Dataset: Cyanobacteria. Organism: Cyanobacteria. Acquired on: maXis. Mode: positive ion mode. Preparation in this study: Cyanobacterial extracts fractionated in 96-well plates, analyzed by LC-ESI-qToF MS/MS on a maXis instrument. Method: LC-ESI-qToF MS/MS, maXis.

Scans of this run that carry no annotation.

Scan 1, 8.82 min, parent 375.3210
46.022	10
127.034	10
135.050	8
204.122	12
213.137	10
220.936	9
248.096	11
259.163	8
259.240	9
263.155	11
265.040	8
295.193	9
313.205	13
319.342	12
322.262	9
329.249	16
331.705	9
332.223	10
373.153	10
373.217	12
373.280	16
375.322	100

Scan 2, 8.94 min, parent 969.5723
107.084	9
224.974	9
226.949	9
227.954	9
228.962	9
257.072	9
285.106	11
285.883	9
327.224	10
346.092	10
365.092	10
390.107	10
401.941	9
422.900	10
465.324	9
518.146	10
547.392	10
558.766	9
653.293	9
731.377	11
966.406	9
969.574	100

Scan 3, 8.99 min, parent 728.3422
200.961	13
220.951	10
235.220	9
391.252	8
418.227	8
451.235	9
475.286	9
485.226	9
597.367	10
634.318	15
635.316	19
638.866	11
651.320	12
652.323	10
657.375	10
685.745	9
710.333	100
711.333	67
712.344	9
713.344	9
724.442	8
728.346	34

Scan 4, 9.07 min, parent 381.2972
107.045	5
109.101	10
111.123	5
123.079	6
130.958	4
135.046	5
149.133	6
239.241	5
265.047	5
269.230	5
269.874	5
279.209	5
331.212	6
335.861	5
339.175	8
357.793	6
364.286	7
366.333	5
378.790	5
379.314	5
379.399	5
381.298	100

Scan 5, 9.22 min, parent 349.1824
100.087	10
121.036	7
144.106	8
158.964	8
208.008	7
211.137	8
218.175	7
270.230	6
280.971	9
291.065	7
293.137	6
300.892	6
308.234	8
310.948	8
318.159	8
323.098	6
333.182	8
333.287	7
347.169	8
347.184	7
347.258	6
349.183	100

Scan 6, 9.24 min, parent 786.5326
147.043	4
158.968	4
242.927	9
305.177	6
363.223	5
364.032	5
415.309	7
434.226	5
487.209	4
498.902	4
533.843	5
574.342	5
610.503	16
611.502	7
648.561	5
651.895	6
670.379	4
706.004	5
740.406	5
783.496	9
784.464	5
786.533	100

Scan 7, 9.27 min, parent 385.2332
129.987	6
151.148	7
174.087	7
241.190	6
250.194	6
252.874	7
258.059	6
299.199	10
306.897	7
315.225	12
330.355	6
364.252	8
365.240	6
365.739	7
367.332	12
371.244	8
373.749	6
375.247	6
382.282	8
382.363	6
383.277	13
385.234	100

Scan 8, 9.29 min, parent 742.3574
235.095	7
385.227	6
485.234	8
501.232	10
502.232	7
581.337	5
595.319	7
603.258	5
622.312	8
624.324	9
625.331	5
634.315	26
635.321	13
650.316	6
651.316	9
652.318	6
653.327	8
724.345	100
725.352	72
726.353	27
727.371	7
742.357	54

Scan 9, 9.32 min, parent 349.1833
119.080	8
131.088	9
163.963	7
219.082	9
222.079	9
222.946	9
235.132	8
283.854	9
285.174	7
286.031	9
303.230	7
309.171	9
309.206	7
312.857	9
319.232	7
334.273	9
335.985	8
347.120	8
347.163	11
347.185	9
347.255	6
349.185	100

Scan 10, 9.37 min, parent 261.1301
126.901	5
151.108	5
163.019	4
166.945	4
175.065	5
184.030	5
188.978	5
189.136	4
199.137	6
208.138	6
217.121	4
221.137	5
230.812	4
246.009	4
258.276	5
259.075	5
259.114	9
259.151	5
259.227	4
259.279	8
261.131	100

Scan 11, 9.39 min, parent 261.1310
86.105	4
152.951	4
177.091	3
184.863	4
199.137	3
218.993	4
224.133	3
241.157	5
258.219	3
259.067	4
259.079	4
259.118	12
259.214	4
259.279	4
261.132	100

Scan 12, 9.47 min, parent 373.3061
135.050	3
165.130	3
220.931	2
225.159	2
237.147	3
274.042	2
306.895	2
308.898	2
323.134	2
332.732	3
370.412	3
371.161	12
371.256	2
371.712	2
373.307	100
